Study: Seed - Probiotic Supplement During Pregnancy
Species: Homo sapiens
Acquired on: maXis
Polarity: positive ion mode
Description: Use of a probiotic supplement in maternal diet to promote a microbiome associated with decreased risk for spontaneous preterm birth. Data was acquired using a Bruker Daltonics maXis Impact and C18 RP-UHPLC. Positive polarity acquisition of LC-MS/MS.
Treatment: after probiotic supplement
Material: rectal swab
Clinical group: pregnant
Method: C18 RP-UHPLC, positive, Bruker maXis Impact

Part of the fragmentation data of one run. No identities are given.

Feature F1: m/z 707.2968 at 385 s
|Mass|Relative intensity|
|:---|:---|
|365.141|100|
|366.145|23|
|367.147|3|
|705.435|44|

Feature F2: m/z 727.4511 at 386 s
|Mass|Relative intensity|
|:---|:---|
|89.059|1|
|121.065|1|
|133.086|3|
|144.078|1|
|165.092|1|
|166.091|1|
|177.113|1|
|247.208|2|
|291.236|1|
|407.209|1|
|451.237|1|
|495.266|1|
|724.439|1|
|724.939|1|
|725.445|1|
|727.449|100|

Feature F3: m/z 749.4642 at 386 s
|Mass|Relative intensity|
|:---|:---|
|89.059|2|
|121.065|1|
|133.086|3|
|144.078|1|
|166.091|1|
|177.114|1|
|188.104|1|
|221.141|1|
|247.210|2|
|291.237|1|
|407.210|1|
|451.238|1|
|746.455|1|
|746.960|1|
|747.470|1|
|749.463|100|

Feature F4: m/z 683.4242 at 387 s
|Mass|Relative intensity|
|:---|:---|
|89.060|1|
|121.065|1|
|133.086|2|
|177.114|1|
|247.209|1|
|291.235|1|
|407.210|1|
|451.238|1|
|640.369|1|
|680.411|1|
|680.919|1|
|683.422|100|

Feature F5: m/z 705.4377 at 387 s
|Mass|Relative intensity|
|:---|:---|
|89.060|1|
|121.065|1|
|124.082|1|
|133.087|2|
|144.078|1|
|177.113|1|
|247.208|1|
|291.235|1|
|365.142|13|
|366.145|3|
|451.239|1|
|702.425|1|
|702.929|1|
|703.428|1|
|705.437|100|

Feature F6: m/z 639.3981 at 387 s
|Mass|Relative intensity|
|:---|:---|
|89.060|1|
|121.065|1|
|133.087|3|
|144.078|1|
|165.093|1|
|177.114|1|
|247.209|1|
|291.236|1|
|343.228|1|
|407.211|1|
|596.339|1|
|636.387|2|
|636.888|1|
|637.389|1|
|639.395|100|

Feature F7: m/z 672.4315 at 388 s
|Mass|Relative intensity|
|:---|:---|
|89.059|34|
|117.091|5|
|121.065|10|
|131.071|5|
|133.086|60|
|135.081|5|
|144.077|15|
|147.081|12|
|149.096|5|
|166.091|15|
|177.113|29|
|188.104|8|
|221.142|8|
|247.209|26|
|291.236|17|
|363.185|6|
|371.171|15|
|407.212|23|
|408.215|8|
|451.239|25|
|452.244|8|
|495.266|16|
|539.293|5|
|625.364|6|
|639.395|100|
|639.897|65|
|640.399|32|
|640.900|10|
|647.376|19|
|647.880|12|
|657.380|5|
|668.898|15|
|669.400|26|
|669.902|13|
|670.396|10|
|670.899|5|

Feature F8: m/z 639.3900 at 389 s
|Mass|Relative intensity|
|:---|:---|
|89.059|2|
|121.064|1|
|133.085|2|
|165.091|1|
|177.112|1|
|247.205|1|
|291.233|1|
|343.223|1|
|407.208|1|
|451.235|1|
|596.333|1|
|636.381|2|
|636.882|1|
|637.383|1|
|639.389|100|

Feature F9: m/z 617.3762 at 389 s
|Mass|Relative intensity|
|:---|:---|
|89.059|1|
|121.063|1|
|133.085|2|
|165.090|1|
|177.112|1|
|247.206|1|
|291.233|1|
|321.241|1|
|477.993|1|
|495.261|1|
|540.011|2|
|558.023|1|
|574.321|1|
|614.365|2|
|614.870|1|
|615.369|1|
|617.375|100|

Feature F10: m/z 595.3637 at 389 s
|Mass|Relative intensity|
|:---|:---|
|89.059|2|
|102.067|1|
|121.064|1|
|133.085|2|
|165.091|1|
|177.112|1|
|247.206|1|
|291.232|1|
|552.307|1|
|592.354|2|
|592.854|2|
|593.357|1|
|595.362|100|

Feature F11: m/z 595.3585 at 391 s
|Mass|Relative intensity|
|:---|:---|
|89.058|1|
|121.064|1|
|133.084|2|
|147.078|1|
|177.111|1|
|221.139|1|
|247.204|1|
|271.151|1|
|291.232|1|
|407.204|1|
|451.232|1|
|552.304|1|
|592.352|3|
|592.404|1|
|592.853|2|
|593.354|1|
|595.358|100|

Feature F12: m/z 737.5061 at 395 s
|Mass|Relative intensity|
|:---|:---|
|133.084|1|
|734.446|14|
|734.948|13|
|735.448|6|
|735.948|3|
|737.507|100|

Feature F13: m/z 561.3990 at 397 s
|Mass|Relative intensity|
|:---|:---|
|133.083|1|
|561.400|100|

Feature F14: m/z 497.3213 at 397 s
|Mass|Relative intensity|
|:---|:---|
|89.059|4|
|98.983|1|
|117.088|1|
|133.084|5|
|155.009|1|
|177.111|2|
|289.160|1|
|353.196|1|
|364.299|1|
|475.289|1|
|494.313|3|
|494.811|2|
|495.318|1|
|497.320|100|

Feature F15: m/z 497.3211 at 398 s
|Mass|Relative intensity|
|:---|:---|
|89.059|3|
|133.084|4|
|155.010|2|
|177.110|1|
|415.183|1|
|433.196|1|
|477.297|1|
|494.312|4|
|494.813|2|
|495.308|2|
|495.815|1|
|497.320|100|

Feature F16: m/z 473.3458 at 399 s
|Mass|Relative intensity|
|:---|:---|
|89.058|1|
|133.084|1|
|473.346|100|

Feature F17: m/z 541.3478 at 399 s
|Mass|Relative intensity|
|:---|:---|
|89.058|2|
|133.084|2|
|177.110|1|
|538.337|2|
|538.841|1|
|539.338|1|
|541.347|100|

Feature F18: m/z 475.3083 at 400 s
|Mass|Relative intensity|
|:---|:---|
|473.346|100|
|475.307|38|

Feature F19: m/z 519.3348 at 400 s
|Mass|Relative intensity|
|:---|:---|
|516.325|2|
|517.374|100|
|519.334|89|

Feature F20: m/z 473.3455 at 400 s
|Mass|Relative intensity|
|:---|:---|
|89.058|2|
|133.084|1|
|177.111|1|
|473.346|100|

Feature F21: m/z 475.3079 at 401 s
|Mass|Relative intensity|
|:---|:---|
|89.058|2|
|133.085|3|
|472.299|4|
|472.799|3|
|473.347|100|
|475.307|90|

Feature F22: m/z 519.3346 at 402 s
|Mass|Relative intensity|
|:---|:---|
|89.059|1|
|133.085|1|
|177.111|1|
|516.328|2|
|516.826|2|
|517.374|45|
|519.334|100|

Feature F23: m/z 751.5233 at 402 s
|Mass|Relative intensity|
|:---|:---|
|751.523|100|

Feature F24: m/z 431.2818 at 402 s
|Mass|Relative intensity|
|:---|:---|
|133.085|3|
|428.272|3|
|428.776|4|
|429.319|100|
|431.281|42|

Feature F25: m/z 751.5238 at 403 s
|Mass|Relative intensity|
|:---|:---|
|751.523|100|

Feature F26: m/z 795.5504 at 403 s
|Mass|Relative intensity|
|:---|:---|
|795.550|100|

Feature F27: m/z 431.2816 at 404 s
|Mass|Relative intensity|
|:---|:---|
|89.059|7|
|133.083|3|
|177.112|2|
|233.066|3|
|428.273|9|
|428.772|11|
|429.320|95|
|431.280|100|

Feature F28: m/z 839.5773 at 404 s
|Mass|Relative intensity|
|:---|:---|
|839.577|100|

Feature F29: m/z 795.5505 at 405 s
|Mass|Relative intensity|
|:---|:---|
|795.550|100|

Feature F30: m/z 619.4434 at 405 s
|Mass|Relative intensity|
|:---|:---|
|477.993|1|
|540.009|2|
|558.020|1|
|619.443|100|

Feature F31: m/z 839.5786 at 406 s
|Mass|Relative intensity|
|:---|:---|
|839.577|100|

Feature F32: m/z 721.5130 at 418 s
|Mass|Relative intensity|
|:---|:---|
|663.468|1|
|719.488|2|
|721.513|100|

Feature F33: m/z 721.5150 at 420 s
|Mass|Relative intensity|
|:---|:---|
|445.235|1|
|719.491|1|
|721.514|100|

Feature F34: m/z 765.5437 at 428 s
|Mass|Relative intensity|
|:---|:---|
|179.142|1|
|337.102|1|
|355.284|1|
|451.267|2|
|452.266|1|
|762.514|2|
|763.528|1|
|765.543|100|

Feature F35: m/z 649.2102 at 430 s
|Mass|Relative intensity|
|:---|:---|
|149.058|4|
|337.105|11|
|367.190|2|
|531.394|2|
|585.418|9|
|586.422|3|
|647.433|100|
|649.203|11|

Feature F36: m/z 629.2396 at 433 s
|Mass|Relative intensity|
|:---|:---|
|133.084|2|
|189.015|2|
|261.109|32|
|262.115|5|
|287.088|3|
|385.157|1|
|409.128|35|
|410.133|5|
|411.127|1|
|495.294|1|
|507.200|10|
|508.203|2|
|515.319|1|
|626.385|2|
|627.404|2|
|627.453|1|
|629.239|100|

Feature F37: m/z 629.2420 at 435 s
|Mass|Relative intensity|
|:---|:---|
|89.060|2|
|243.100|1|
|261.109|29|
|262.113|6|
|287.091|2|
|359.218|2|
|409.128|24|
|410.133|4|
|449.165|1|
|507.202|11|
|508.209|4|
|559.295|1|
|626.349|1|
|626.411|2|
|626.897|1|
|627.407|2|
|629.242|100|

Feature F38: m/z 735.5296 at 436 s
|Mass|Relative intensity|
|:---|:---|
|80.947|1|
|227.145|1|
|395.372|2|
|615.423|5|
|616.433|3|
|617.426|2|
|689.354|2|
|732.497|2|
|733.506|3|
|735.527|100|

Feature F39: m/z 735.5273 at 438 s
|Mass|Relative intensity|
|:---|:---|
|337.103|1|
|615.435|2|
|617.433|2|
|732.503|3|
|733.464|1|
|733.512|2|
|735.530|100|

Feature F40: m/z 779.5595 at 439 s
|Mass|Relative intensity|
|:---|:---|
|776.513|2|
|777.516|3|
|777.545|4|
|779.556|100|
